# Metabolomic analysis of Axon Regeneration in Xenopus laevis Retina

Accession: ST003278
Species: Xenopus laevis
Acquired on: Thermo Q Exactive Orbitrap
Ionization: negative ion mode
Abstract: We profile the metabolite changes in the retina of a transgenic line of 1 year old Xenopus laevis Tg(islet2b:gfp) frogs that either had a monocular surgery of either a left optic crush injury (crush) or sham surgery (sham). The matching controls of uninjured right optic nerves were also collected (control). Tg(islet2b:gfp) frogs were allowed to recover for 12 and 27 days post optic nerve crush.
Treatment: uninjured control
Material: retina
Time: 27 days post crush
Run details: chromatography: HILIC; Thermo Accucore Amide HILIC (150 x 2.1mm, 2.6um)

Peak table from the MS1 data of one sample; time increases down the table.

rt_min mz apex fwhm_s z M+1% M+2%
12.64 211.065 3.8e3 15 - - -
12.64 157.872 3.6e3 10 - - -
12.64 126.880 3.6e3 5 - - -
12.64 159.878 2.9e3 5 - - -
12.64 421.227 2.7e3 7 - - -
12.64 150.941 2.6e3 15 - - -
12.64 157.862 2.5e3 14 - - -
12.64 264.935 2.4e3 7 - - -
12.64 130.956 2.4e3 15 - - -
12.64 135.075 2.2e3 9 - - -
12.64 284.081 2.2e3 18 - - -
12.64 256.959 2.1e3 4 - - -
12.68 193.815 2.2e4 6 - - -
12.68 94.924 5.9e3 5 - - -
12.68 441.681 5.1e3 6 - - -
12.68 179.841 3.0e3 13 - - -
12.68 174.864 2.6e3 15 - - -
12.68 178.942 2.3e3 7 - - -
12.71 106.022 4.1e3 4 - - -
12.75 138.859 6.0e3 9 - - -
12.75 189.931 4.0e3 9 - - -
12.75 179.902 2.2e3 14 - - -
12.80 259.816 7.5e3 10 - - -
12.80 194.915 7.0e3 8 - - -
12.80 258.916 3.1e3 7 - - -
12.80 236.096 2.8e3 18 - - -
12.80 185.865 2.7e3 8 - - -
12.80 183.848 2.2e3 14 - - -
12.82 218.093 4.2e4 5 - - -
12.82 84.950 4.0e4 4 - - -
12.82 158.846 4.0e4 4 - - -
12.82 134.865 4.0e4 5 - - -
12.82 187.860 3.9e4 4 - - -
12.82 201.802 3.8e4 6 - - -
12.82 235.084 3.8e4 5 - - -
12.82 82.971 2.8e4 4 - - -
12.82 221.852 2.7e4 4 - - -
12.82 180.972 2.7e4 3 - - -
12.82 219.855 2.7e4 4 - - -
12.82 119.034 2.5e4 4 - - -
12.82 205.839 2.3e4 4 - - -
12.82 257.819 2.2e4 5 - - -
12.82 207.836 2.2e4 5 - - -
12.82 193.815 2.1e4 5 - - -
12.82 170.870 2.0e4 4 - - -
12.82 127.000 2.0e4 4 - - -
12.82 166.832 2.0e4 8 - - -
12.82 255.822 1.9e4 8 - - -
12.82 102.956 1.8e4 3 - - -
12.82 128.959 1.5e4 4 - - -
12.82 190.928 1.5e4 4 - - -
12.82 136.861 1.2e4 9 - - -
12.82 92.927 1.0e4 5 - - -
12.82 223.849 9.8e3 5 - - -
12.82 194.988 8.6e3 4 - - -
12.82 94.989 8.5e3 6 - - -
12.82 209.833 8.4e3 4 - - -
12.82 94.924 8.0e3 5 - - -
12.82 107.993 7.8e3 4 - - -
12.82 186.103 6.2e3 5 - - -
12.82 170.943 6.0e3 15 - - -
12.82 129.975 5.5e3 4 - - -
12.82 316.948 4.4e3 4 - - -
12.82 119.946 4.3e3 6 - - -
12.82 330.964 3.9e3 8 - - -
12.82 238.932 3.4e3 4 - - -
12.82 137.008 3.4e3 5 - - -
12.82 75.007 2.3e3 5 - - -
12.82 203.947 2.3e3 18 - - -
12.82 172.941 2.1e3 19 - - -
12.82 168.875 2.1e3 6 - - -
12.87 132.867 1.2e4 13 - - -
12.87 134.894 4.1e3 15 - - -
12.87 188.897 4.0e3 4 - - -
12.87 168.912 2.2e3 6 - - -
12.92 257.819 4.7e4 3 - - -
12.92 218.093 4.7e4 4 1 11 -
12.92 255.822 4.7e4 3 - - -
12.92 235.084 4.4e4 4 - - -
12.92 193.815 4.2e4 3 - - -
12.92 205.839 4.1e4 4 - - -
12.92 136.862 4.0e4 3 - - -
12.92 207.836 3.6e4 4 - - -
12.92 189.858 3.3e4 3 - - -
12.92 166.832 2.8e4 3 - - -
12.92 161.842 2.5e4 4 - - -
12.92 170.870 2.1e4 5 - - -
12.92 190.928 1.7e4 5 - - -
12.92 136.861 1.6e4 3 - - -
12.92 204.944 1.6e4 4 - - -
12.92 119.034 1.6e4 4 - - -
12.92 441.682 1.2e4 7 - - -
12.92 209.833 1.1e4 4 - - -
12.92 155.873 1.0e4 3 - - -
12.92 286.081 1.0e4 4 - - -
12.92 200.119 8.4e3 3 - - -
12.92 102.956 7.5e3 3 - - -
12.92 214.135 7.2e3 4 - - -
12.92 135.970 6.9e3 4 - - -
12.92 177.844 6.6e3 2 - - -
12.92 138.859 6.4e3 4 - - -
12.92 148.006 5.7e3 3 - - -
12.92 228.994 5.6e3 4 - - -
12.92 173.084 5.4e3 5 - - -
12.92 140.912 4.8e3 3 - - -
12.92 217.860 4.5e3 5 - - -
12.94 180.972 3.4e4 3 - - -
12.94 105.018 2.9e4 3 - - -
12.94 127.000 2.6e4 3 - - -
12.94 248.961 2.2e4 3 - - -
12.94 381.160 1.1e4 3 - - -
12.94 160.841 9.0e3 5 - - -
12.94 194.988 8.9e3 3 - - -
12.94 262.976 8.2e3 3 - - -
12.94 186.103 7.6e3 3 - - -
12.94 203.799 6.9e3 5 - - -
12.94 129.975 6.3e3 3 - - -
12.94 142.909 3.3e3 4 - - -
13.01 189.857 5.6e3 4 - - -
13.03 84.950 4.8e4 6 - - -
13.03 82.971 2.8e4 5 - - -
13.03 127.000 2.6e4 6 - - -
13.03 186.103 8.1e3 4 - - -
13.03 91.004 7.6e3 5 - - -
13.03 94.989 7.6e3 5 - - -
13.03 107.993 7.5e3 5 - - -
13.03 415.647 2.7e3 9 - - -
13.03 87.710 2.1e3 10 - - -
13.05 136.862 4.6e4 6 - - -
13.05 158.846 4.6e4 5 - - -
13.05 207.836 4.3e4 6 - - -
13.05 205.839 4.2e4 6 - - -
13.05 187.860 3.4e4 6 - - -
13.05 119.034 2.8e4 7 - - -
13.05 166.832 2.7e4 7 - - -
13.05 381.160 1.6e4 6 - - -
13.05 190.928 1.4e4 9 - - -
13.05 209.833 1.4e4 6 - - -
13.05 155.873 1.4e4 6 - - -
13.05 204.944 1.2e4 7 - - -
13.05 172.867 1.0e4 6 - - -
13.05 180.899 1.0e4 16 - - -
13.05 214.135 9.2e3 6 - - -
13.05 138.859 8.7e3 9 - - -
13.05 129.975 8.1e3 6 - - -
13.05 258.819 6.2e3 15 - - -
13.05 228.994 6.1e3 7 - - -
13.05 179.841 5.2e3 4 - - -
13.05 186.883 5.2e3 7 - - -
13.05 250.112 5.0e3 6 - - -
13.05 218.960 4.5e3 15 - - -
13.05 236.096 4.5e3 8 - - -
13.05 182.022 4.3e3 12 - - -
13.05 116.003 4.2e3 9 - - -
13.05 298.097 4.0e3 16 - - -
13.05 203.947 3.8e3 10 - - -
13.05 222.080 3.7e3 8 - - -
13.05 182.988 3.5e3 8 - - -
13.05 206.944 3.1e3 15 - - -
13.05 154.898 3.1e3 9 - - -
13.05 125.898 3.1e3 9 - - -
13.05 169.873 3.1e3 15 - - -
13.05 270.065 2.8e3 7 - - -
13.05 157.870 2.7e3 5 - - -
13.05 135.075 2.7e3 15 - - -
13.05 142.974 2.6e3 4 - - -
13.05 105.959 2.5e3 5 - - -
13.05 156.056 2.4e3 9 - - -
13.05 307.961 2.3e3 5 - - -
13.06 180.972 4.6e4 5 - - -
13.06 127.000 4.2e4 4 - - -
13.06 439.684 3.6e4 6 - - -
13.06 248.960 2.6e4 7 - - -
13.06 102.956 2.1e4 5 - - -
13.06 128.959 2.1e4 5 - - -
13.06 196.811 1.8e4 4 - - -
13.06 194.988 1.5e4 6 - - -
13.06 92.927 1.4e4 6 - - -
13.06 262.976 1.4e4 7 - - -
13.06 174.955 1.2e4 6 - - -
13.06 316.948 1.1e4 7 - - -
13.06 200.119 1.0e4 6 - - -
13.06 330.964 9.9e3 7 - - -
13.06 203.799 9.5e3 7 - - -
13.06 140.912 8.8e3 6 - - -
13.06 119.946 8.5e3 8 - - -
13.06 94.924 8.2e3 6 - - -
13.06 170.943 8.1e3 7 - - -
13.06 104.953 7.9e3 8 - - -
13.06 188.971 7.7e3 10 - - -
13.06 148.006 7.6e3 6 - - -
13.06 238.932 7.4e3 6 - - -
13.06 194.915 7.0e3 7 - - -
13.06 173.084 6.2e3 8 - - -
13.06 416.609 6.1e3 9 - - -
13.06 383.157 5.9e3 7 - - -
13.06 188.897 5.4e3 8 - - -
13.06 212.979 5.4e3 9 - - -
13.06 125.899 5.3e3 9 - - -
13.06 264.935 5.3e3 7 - - -
13.06 142.909 5.1e3 9 - - -
13.06 421.227 5.1e3 7 - - -
13.06 157.872 4.9e3 5 - - -
13.06 236.087 4.4e3 8 - - -
13.06 196.946 4.4e3 9 - - -
13.06 217.860 4.3e3 16 - - -
13.06 167.931 4.2e3 6 - - -
13.06 344.979 4.1e3 6 - - -
13.06 146.965 4.0e3 10 - - -
13.06 182.896 3.7e3 4 - - -
13.06 189.931 3.7e3 4 - - -
13.06 384.936 3.5e3 13 - - -
13.06 150.941 3.5e3 10 - - -
13.06 412.967 3.5e3 4 - - -
13.06 305.964 3.3e3 9 - - -
13.06 420.603 3.1e3 17 - - -
13.06 156.895 3.1e3 9 - - -
13.06 232.109 2.8e3 8 - - -
13.06 192.928 2.8e3 5 - - -
13.06 265.851 2.7e3 15 - - -
13.06 172.941 2.7e3 16 - - -
13.06 140.985 2.7e3 4 - - -
13.06 87.711 2.7e3 5 - - -
13.06 276.992 2.6e3 16 - - -
13.06 306.919 2.5e3 4 - - -
13.06 209.004 2.4e3 8 - - -
13.06 108.901 2.2e3 6 - - -
13.06 258.916 2.1e3 4 - - -
13.06 174.864 2.1e3 6 - - -
13.06 141.016 2.1e3 15 - - -
13.08 441.681 3.6e4 8 - - -
13.08 443.679 2.1e4 9 - - -
13.08 163.839 2.0e4 9 - - -
13.08 136.861 1.8e4 6 - - -
13.08 469.713 1.1e4 10 - - -
13.08 467.716 9.6e3 10 - - -
13.08 135.970 9.1e3 7 - - -
13.08 164.926 7.1e3 10 - - -
13.08 413.650 4.6e3 5 - - -
13.08 465.719 3.6e3 9 - - -
13.08 191.855 3.3e3 10 - - -
13.08 179.902 3.0e3 16 - - -
13.08 284.081 2.7e3 6 - - -
13.08 473.707 2.6e3 15 - - -
13.08 161.849 2.5e3 7 - - -
13.10 259.816 3.6e4 8 - - -
13.10 437.688 1.6e4 10 - - -
13.10 159.844 9.8e3 8 - - -
13.10 123.901 9.2e3 8 - - -
13.10 164.839 8.6e3 9 - - -
13.10 445.676 7.8e3 16 - - -
13.10 471.710 7.6e3 10 - - -
13.10 177.844 7.6e3 9 - - -
13.10 253.827 6.4e3 15 - - -
13.10 418.606 5.6e3 16 - - -
13.10 279.867 5.4e3 15 - - -
13.10 150.886 4.5e3 16 - - -
13.10 411.653 4.5e3 9 - - -
13.10 219.845 4.3e3 6 - - -
13.10 121.943 3.8e3 7 - - -
13.10 116.971 3.7e3 16 - - -
13.10 118.930 3.5e3 8 - - -
13.10 146.938 3.1e3 9 - - -
13.10 159.859 2.3e3 6 - - -
13.19 107.993 6.6e3 7 - - -
13.20 93.007 7.9e3 7 - - -
13.24 193.815 4.4e4 4 - - -
13.24 205.839 4.2e4 4 - - -
13.24 207.836 4.1e4 4 - - -
13.24 84.950 3.2e4 7 - - -
13.24 119.034 2.7e4 3 - - -
13.24 127.000 2.3e4 3 - - -
13.24 187.860 2.1e4 4 - - -
13.24 92.006 2.1e4 7 - - -
13.24 223.849 1.9e4 6 - - -
13.24 128.959 1.5e4 7 - - -
13.24 189.857 1.5e4 5 - - -
13.24 92.927 1.4e4 6 - - -
13.24 194.988 1.1e4 6 - - -
13.24 158.990 9.3e3 4 - - -
13.24 94.924 8.4e3 8 - - -
13.24 170.943 8.3e3 5 - - -
13.24 174.955 7.5e3 6 - - -
13.24 152.883 5.0e3 17 - - -
13.24 160.915 3.5e3 15 - - -
13.24 171.870 2.8e3 16 - - -
13.24 163.846 2.3e3 5 - - -
13.24 87.708 2.3e3 19 - - -
13.24 203.844 2.2e3 5 - - -
13.24 218.817 2.1e3 6 - - -
13.26 235.083 3.4e4 4 - - -
13.26 136.862 3.1e4 4 - - -
13.26 180.972 3.0e4 4 - - -
13.26 441.681 2.5e4 4 - - -
13.26 259.816 2.3e4 6 - - -
13.26 258.047 2.0e4 4 - - -
13.26 166.832 1.6e4 6 1 15 -
13.26 381.160 1.5e4 4 1 19 -
13.26 248.960 1.4e4 4 - - -
13.26 136.861 1.3e4 4 - - -
13.26 209.833 1.2e4 4 - - -
13.26 148.006 9.2e3 4 - - -
13.26 155.873 8.8e3 6 - - -
13.26 140.912 8.5e3 7 - - -
13.26 262.976 8.2e3 4 - - -
13.26 186.103 8.1e3 4 - - -
13.26 135.970 8.0e3 4 - - -
13.26 214.135 7.6e3 5 - - -
13.26 200.119 7.5e3 5 - - -
13.26 228.994 5.8e3 4 - - -
13.26 166.915 5.8e3 4 - - -
13.26 173.084 5.7e3 5 - - -
13.26 421.227 5.1e3 4 - - -
13.26 190.894 4.7e3 17 - - -
13.26 153.868 4.7e3 6 - - -
13.26 182.022 4.4e3 7 - - -
13.26 157.872 3.3e3 6 - - -
13.26 250.112 3.3e3 8 - - -
13.26 280.070 3.1e3 15 - - -
13.26 168.912 2.9e3 16 - - -
13.38 82.953 5.1e4 4 - - -
13.38 221.852 2.2e4 5 - - -
13.38 413.650 6.1e3 8 - - -
13.38 281.864 2.3e3 9 - - -
13.39 80.974 3.6e4 5 - - -
13.39 102.956 3.9e3 9 - - -
13.39 418.606 2.6e3 9 - - -
13.41 218.093 4.8e4 6 1 11 -
13.41 136.862 4.4e4 5 - - -
13.41 205.839 4.1e4 6 - - -
13.41 235.084 3.7e4 6 1 10 -
13.41 259.816 3.6e4 6 - - -
13.41 441.682 3.2e4 6 1 5 68
13.41 439.685 3.2e4 12 - - -
13.41 127.000 2.3e4 4 - - -
13.41 437.688 1.9e4 9 - - -
13.41 223.849 1.8e4 8 - - -
13.41 161.842 1.8e4 10 - - -
13.41 166.832 1.8e4 7 - - -
13.41 209.833 1.6e4 6 - - -
13.41 136.861 1.3e4 6 - - -
13.41 159.844 1.3e4 7 - - -
13.41 123.901 1.1e4 6 - - -
13.41 155.873 1.1e4 10 - - -
13.41 148.006 9.7e3 6 - - -
13.41 119.946 9.6e3 5 - - -
13.41 186.103 9.3e3 5 - - -
13.41 170.944 9.0e3 7 - - -
13.41 471.710 7.7e3 9 - - -
13.41 253.827 7.5e3 9 - - -
13.41 138.859 7.3e3 17 - - -
13.41 177.844 7.0e3 13 - - -
13.41 445.676 6.3e3 9 - - -
13.41 316.948 5.8e3 12 - - -
13.41 256.822 5.8e3 9 - - -
13.41 258.819 5.3e3 19 - - -
13.41 116.927 5.1e3 7 - - -
13.41 411.653 4.6e3 8 - - -
13.41 125.899 4.4e3 10 - - -
13.41 154.898 4.3e3 7 - - -
13.41 150.886 4.0e3 9 - - -
13.41 261.813 4.0e3 9 - - -
13.41 222.080 3.7e3 10 - - -
13.41 118.930 3.7e3 10 - - -
13.41 194.915 3.7e3 9 - - -
13.41 221.842 3.6e3 3 - - -
13.41 186.883 3.4e3 9 - - -
13.41 279.867 3.3e3 9 - - -
13.41 415.647 3.2e3 9 - - -
13.41 473.707 3.0e3 7 - - -
13.41 254.997 2.9e3 13 - - -
13.41 181.837 2.9e3 4 - - -
13.41 265.851 2.8e3 9 - - -
13.41 260.816 2.8e3 9 - - -
13.41 163.846 2.7e3 3 - - -
13.41 178.942 2.5e3 7 - - -
13.41 156.895 2.4e3 9 - - -
13.41 225.846 2.3e3 9 - - -
13.41 282.067 2.2e3 9 - - -
13.41 182.896 2.2e3 7 - - -
13.41 267.848 2.1e3 7 - - -
13.41 127.896 2.1e3 9 - - -
13.43 207.836 4.1e4 6 - - -
13.43 180.972 2.8e4 5 - - -
13.43 119.034 2.3e4 5 - - -
13.43 248.961 1.6e4 5 - - -
13.43 196.811 1.6e4 6 1 15 -
13.43 128.959 1.6e4 5 - - -
13.43 187.860 1.4e4 6 - - -
13.43 189.858 9.4e3 5 - - -
13.43 170.870 7.5e3 8 - - -
13.43 286.081 7.4e3 5 - - -
13.43 179.841 7.0e3 7 - - -
13.43 214.135 6.7e3 6 - - -
13.43 330.964 5.8e3 8 - - -
13.43 180.899 5.0e3 8 - - -
13.43 142.909 4.8e3 18 - - -
13.43 116.003 4.6e3 8 - - -
13.43 173.084 4.4e3 12 - - -
13.43 236.096 3.8e3 8 - - -
